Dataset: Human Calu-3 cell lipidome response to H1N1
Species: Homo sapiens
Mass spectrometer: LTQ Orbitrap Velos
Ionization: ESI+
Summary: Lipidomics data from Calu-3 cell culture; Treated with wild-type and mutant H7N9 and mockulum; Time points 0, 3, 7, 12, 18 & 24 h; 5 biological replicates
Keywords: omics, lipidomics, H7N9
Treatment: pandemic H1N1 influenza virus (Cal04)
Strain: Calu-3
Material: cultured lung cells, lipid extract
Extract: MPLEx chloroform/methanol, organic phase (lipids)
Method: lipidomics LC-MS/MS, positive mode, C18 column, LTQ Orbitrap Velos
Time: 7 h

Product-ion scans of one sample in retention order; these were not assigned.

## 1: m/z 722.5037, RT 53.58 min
```
184.0163 21
359.2066 27
362.2410 7
364.2473 100
597.4755 6
598.4950 33
704.6222 18
```

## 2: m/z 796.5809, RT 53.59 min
```
184.0319 17
737.5211 100
738.2046 4
783.7150 5
```

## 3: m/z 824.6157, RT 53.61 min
```
184.1826 27
186.0806 13
283.0726 20
347.1709 9
639.6315 100
640.7513 10
641.5522 11
652.6558 8
664.4131 14
726.7242 18
761.5989 8
764.3907 16
765.4171 44
766.6235 17
780.7874 8
806.7498 36
807.8708 10
810.2473 8
```

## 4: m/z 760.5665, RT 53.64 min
```
184.0106 100
185.0160 28
186.0081 10
```

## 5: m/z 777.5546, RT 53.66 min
```
216.0737 24
478.4445 94
503.3613 47
583.8175 14
747.3214 100
759.4816 87
765.3923 44
```

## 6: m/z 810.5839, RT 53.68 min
```
184.0254 100
185.2005 17
186.1141 8
510.5242 11
512.2898 5
527.2762 6
600.0371 4
611.6167 19
709.6288 8
780.5746 4
792.6005 8
798.6740 4
```

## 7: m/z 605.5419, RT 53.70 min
```
93.0688 3
95.0843 47
97.0999 26
107.0841 4
109.0998 34
111.1154 16
121.0995 15
123.1152 16
135.1149 15
137.1306 8
149.1302 8
151.1461 5
163.1459 4
165.1615 4
247.2380 7
265.2489 19
267.2646 8
605.5417 100
```

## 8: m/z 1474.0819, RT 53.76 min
```
714.6082 13
715.6677 15
716.5925 100
730.6849 11
732.6272 9
742.6687 11
758.6375 96
759.6935 23
760.6174 5
767.6600 5
772.6030 12
773.6964 4
941.6523 11
1415.1423 6
```

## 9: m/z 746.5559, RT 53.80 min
```
184.0673 100
495.2914 7
562.7291 6
621.6774 19
622.5840 55
701.8130 6
710.8928 7
```

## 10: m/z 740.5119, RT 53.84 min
```
91.0531 7
93.0688 5
95.0844 15
105.0686 7
109.0998 9
119.0840 12
121.0996 5
123.1153 5
131.0838 5
133.0994 8
184.0707 86
203.1765 16
239.2335 10
269.2228 5
313.2695 93
330.2748 9
367.2799 7
599.4946 100
```

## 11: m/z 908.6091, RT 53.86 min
```
284.1044 18
285.2674 16
431.1222 15
565.5585 18
600.3392 15
604.6375 12
647.7150 16
652.7318 15
723.2837 23
752.6171 26
761.8237 23
810.6512 26
848.6372 78
849.7461 100
851.7640 16
890.6631 40
891.4556 23
899.0652 28
```

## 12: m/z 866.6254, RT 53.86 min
```
183.9907 53
208.1697 16
303.2151 11
465.5504 18
504.4310 12
508.5365 11
575.6457 20
576.7804 25
648.4916 10
664.7515 16
683.6672 86
684.5872 10
779.5011 17
781.6847 31
788.6354 10
806.3174 11
807.5544 100
848.7489 41
```

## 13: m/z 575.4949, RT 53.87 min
```
93.0687 23
95.0844 81
97.1000 45
107.0842 21
109.0998 53
111.1154 25
121.0996 72
123.1153 29
135.1150 71
137.1307 18
149.1304 32
153.1251 10
163.1459 11
219.2074 13
237.2181 29
247.2384 10
265.2489 24
575.4954 100
```

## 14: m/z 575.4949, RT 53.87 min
```
149.1848 12
165.1317 21
167.1402 10
174.9240 11
185.1793 9
231.1996 23
237.2989 27
247.2253 9
265.2923 100
266.3254 50
321.2479 31
323.3418 13
339.4109 23
343.2184 8
501.5736 16
502.6788 14
520.7278 17
564.2863 10
```

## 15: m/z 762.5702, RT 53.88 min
```
124.9982 6
184.0708 100
185.0744 18
186.0750 18
187.0787 4
```

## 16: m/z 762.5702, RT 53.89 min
```
184.0531 99
185.0874 20
186.0580 18
187.0594 8
577.6342 5
621.6393 89
622.5813 7
639.5587 10
703.5754 9
719.4684 100
720.5137 11
744.6593 35
```

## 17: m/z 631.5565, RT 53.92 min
```
93.0688 8
95.0844 60
97.1000 24
107.0842 10
109.0998 44
111.1154 9
121.0996 18
123.1153 22
125.0944 5
135.1150 15
137.1306 10
147.1150 6
149.1304 6
177.1613 5
267.2648 6
273.2544 5
291.2638 6
631.5569 100
```

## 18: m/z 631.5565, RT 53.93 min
```
175.0620 11
177.1416 15
179.1877 10
191.0945 13
249.1522 12
263.1418 13
265.2093 27
267.2209 44
273.1942 43
291.2252 66
293.3645 35
321.2969 15
341.2527 58
347.2567 100
349.3537 12
557.5419 28
575.6255 18
613.6218 11
```

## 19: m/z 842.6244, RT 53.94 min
```
184.0132 100
476.3704 8
478.3970 5
479.4789 6
575.5420 10
598.3307 6
659.7740 7
755.8362 9
782.6848 17
783.5685 7
784.1893 6
824.7115 22
833.4534 8
```

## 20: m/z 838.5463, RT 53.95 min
```
183.9572 43
522.1206 18
526.3941 14
543.5553 11
568.2745 13
605.8099 10
652.6155 10
653.5520 66
694.4142 12
697.6522 11
715.6235 15
740.5662 20
778.8352 10
779.7196 32
780.6761 13
795.7291 20
807.5552 13
820.7029 100
```

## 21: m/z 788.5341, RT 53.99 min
```
183.9846 15
603.5688 100
729.5397 60
```

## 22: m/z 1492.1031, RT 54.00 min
```
732.6216 85
733.5851 82
734.5314 16
746.5961 12
747.6058 9
758.6187 92
759.5939 100
760.5993 17
772.5787 15
773.6228 13
915.6669 5
916.7161 5
942.6625 8
1432.0520 9
```

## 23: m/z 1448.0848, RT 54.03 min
```
690.5792 82
704.5722 11
758.6223 100
772.5948 14
873.6177 5
941.7070 9
1389.1577 5
```

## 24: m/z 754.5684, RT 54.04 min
```
184.0804 100
571.4182 4
631.5719 10
695.5554 17
736.4304 4
```

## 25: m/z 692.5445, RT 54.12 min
```
184.0039 100
185.0072 18
186.0561 7
```

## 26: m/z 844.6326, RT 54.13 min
```
184.0722 86
185.0663 22
186.0224 7
235.0692 9
502.5068 8
504.4439 5
564.1421 8
603.5242 6
637.6255 16
659.6771 100
661.3601 16
699.5576 6
784.5347 6
785.5450 16
786.5627 37
812.6726 5
826.7404 40
844.6436 10
```

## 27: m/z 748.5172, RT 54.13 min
```
184.0213 74
459.2994 5
465.2706 6
623.5621 100
624.5162 98
625.9935 7
687.7943 7
712.9111 6
```

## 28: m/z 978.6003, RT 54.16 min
```
199.0666 8
233.8443 8
353.3292 13
416.2164 8
502.1932 16
540.4714 17
650.4233 11
718.5109 11
760.7279 24
784.6547 100
803.3499 19
830.6771 10
844.6168 14
918.6171 15
920.8092 7
934.3602 15
959.8009 21
960.6248 10
```

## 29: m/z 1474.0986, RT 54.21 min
```
690.5922 59
691.5751 62
692.5869 17
704.5963 8
705.6211 9
716.5419 9
717.5800 13
758.6129 7
759.6307 10
784.6298 78
785.6179 100
786.6212 19
798.6805 11
799.6600 14
967.6654 5
968.7253 8
1416.0697 6
1417.1790 4
```

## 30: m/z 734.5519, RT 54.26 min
```
184.0677 100
185.1278 33
185.9880 5
610.5712 10
611.4958 8
700.1235 14
715.8713 6
722.1101 18
```

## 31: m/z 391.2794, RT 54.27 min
```
149.0110 25
205.9723 9
211.2004 27
221.1753 20
232.2608 12
267.3156 48
293.3067 100
377.2655 33
379.2138 21
383.1058 21
```

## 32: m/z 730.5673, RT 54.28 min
```
184.0451 100
292.3024 16
584.3585 15
585.6178 4
605.6570 8
606.6020 26
670.6091 13
671.4948 8
712.2693 13
713.0770 5
730.5577 60
```

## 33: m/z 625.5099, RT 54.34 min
```
91.0531 52
93.0687 41
95.0844 88
97.1000 30
105.0685 44
107.0842 29
109.0998 50
119.0840 60
121.0996 53
123.1152 19
131.0838 22
133.0993 42
135.1150 38
147.1147 21
149.1304 20
203.1764 27
339.2845 100
625.5103 26
```

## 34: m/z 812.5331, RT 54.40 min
```
120.9645 11
124.9983 5
146.9797 9
184.0706 100
185.0744 4
207.9951 33
605.5411 5
```

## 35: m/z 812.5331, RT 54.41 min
```
183.9174 9
341.1304 6
434.3658 7
629.6342 6
714.5938 6
725.4412 9
753.5862 100
754.4006 7
755.3823 5
770.5226 8
794.7092 21
798.6384 6
808.5137 4
```

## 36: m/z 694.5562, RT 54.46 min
```
184.0707 100
185.0742 27
186.0750 11
```

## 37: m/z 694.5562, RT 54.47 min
```
183.9855 100
185.0199 29
186.0373 13
694.5507 6
```

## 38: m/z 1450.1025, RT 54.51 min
```
690.5649 12
691.8264 17
692.5759 100
706.5991 10
758.5914 90
759.5871 20
760.6631 6
772.6417 19
941.7423 13
1391.1689 7
```

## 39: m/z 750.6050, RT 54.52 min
```
184.0706 100
185.0742 30
186.0749 31
187.0783 7
```

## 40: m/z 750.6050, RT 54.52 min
```
184.1061 100
185.2096 40
185.9823 70
442.6895 29
489.2760 14
490.3270 11
625.6581 63
627.4866 19
661.5679 16
697.5393 5
732.8257 13
```

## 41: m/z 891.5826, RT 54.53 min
```
237.1315 15
304.0999 30
463.2940 37
463.9598 27
486.1839 29
527.2787 20
601.6320 19
631.4998 19
641.7164 34
708.7670 28
746.7900 31
747.7733 22
804.8159 26
831.7960 49
832.6678 100
835.5847 15
873.5831 59
874.7220 22
```

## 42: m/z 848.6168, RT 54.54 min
```
184.0707 100
185.0743 5
366.3288 5
510.2057 5
665.4306 54
```

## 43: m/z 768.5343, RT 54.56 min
```
146.9797 18
184.0706 100
563.4947 7
585.4761 10
627.5171 5
```

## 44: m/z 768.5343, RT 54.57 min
```
183.9994 16
585.4778 11
625.5499 7
626.5626 11
627.5845 100
709.5039 75
```

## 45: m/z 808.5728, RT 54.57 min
```
184.0433 100
522.5988 10
625.4950 6
628.6745 90
630.7998 4
646.7466 45
748.2579 14
749.6359 56
```

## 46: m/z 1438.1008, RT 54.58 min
```
690.5884 7
691.6243 8
692.5789 100
693.4530 4
706.6136 12
746.5979 85
747.6261 9
760.6318 15
929.6355 11
```

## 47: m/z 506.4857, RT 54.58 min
```
238.2497 13
250.2496 100
264.2649 16
268.2599 19
```

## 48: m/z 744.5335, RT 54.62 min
```
184.0707 100
185.0742 12
603.5176 11
```

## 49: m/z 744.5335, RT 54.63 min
```
184.0375 51
184.9992 9
601.5372 10
602.6082 25
603.5885 100
```

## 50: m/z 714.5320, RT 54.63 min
```
146.9798 23
184.0708 12
509.4858 40
531.4670 11
655.4581 100
714.5310 29
```

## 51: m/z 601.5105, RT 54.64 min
```
93.0688 26
95.0844 90
97.1000 29
107.0842 23
109.0999 56
111.1155 15
121.0996 49
123.1153 32
133.0995 14
135.1151 43
137.1307 16
149.1304 22
161.1304 11
163.1460 16
247.2388 12
263.2333 21
265.2491 28
601.5110 100
```

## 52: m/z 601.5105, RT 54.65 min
```
135.1280 23
149.0409 23
163.1623 18
175.0169 14
177.0655 17
245.1777 14
247.2156 24
263.2180 76
264.2382 30
265.1978 100
266.2711 45
301.2421 12
319.1968 85
320.2697 43
321.2875 36
527.5508 34
528.5552 19
546.5129 13
```

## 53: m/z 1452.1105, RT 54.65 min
```
692.5950 98
693.5886 100
694.5988 19
706.6514 13
707.6312 12
746.5827 4
758.6300 65
759.6192 86
760.6188 23
772.6249 12
773.6240 19
774.6732 4
876.6580 4
941.6547 8
942.6547 13
1392.0314 8
1393.0892 4
```

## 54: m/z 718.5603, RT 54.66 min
```
184.0182 100
185.0458 14
186.0276 8
477.2702 8
565.4326 5
640.0432 5
658.8190 25
```

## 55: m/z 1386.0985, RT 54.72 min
```
692.6273 74
693.6233 100
694.5941 41
706.6271 12
707.6102 15
708.6227 7
875.6348 5
876.6600 9
877.6644 5
1327.0377 4
```

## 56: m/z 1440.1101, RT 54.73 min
```
692.6766 99
693.6448 100
694.6299 20
706.5907 10
707.6494 12
746.6597 61
747.6683 75
748.6151 20
760.6501 12
761.6268 16
929.7117 6
930.6887 12
1380.1676 7
```

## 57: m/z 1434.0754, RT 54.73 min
```
691.9678 5
692.6278 92
706.6550 10
716.5930 16
717.5693 17
718.7065 10
741.7572 5
742.6772 100
756.6486 16
875.7167 5
925.6887 7
1375.1614 7
```

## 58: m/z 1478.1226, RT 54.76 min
```
692.6371 90
693.6199 100
694.6092 19
706.6505 11
707.6478 10
746.6804 5
784.6558 61
785.6209 83
786.6420 21
798.6638 13
799.6829 16
800.6823 4
967.6787 8
968.7197 13
969.6931 4
1418.1561 7
1419.2079 4
```

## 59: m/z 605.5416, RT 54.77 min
```
93.0687 6
95.0843 44
97.0999 23
107.0841 5
109.0997 32
111.1153 15
121.0995 19
123.1152 15
135.1149 18
137.1305 8
149.1303 10
151.1460 5
163.1458 4
165.1614 4
247.2384 9
265.2487 21
267.2645 8
605.5414 100
```

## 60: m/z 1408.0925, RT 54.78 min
```
692.5757 100
706.6178 10
715.9310 5
716.6118 70
730.6201 13
875.6533 5
899.6310 10
```
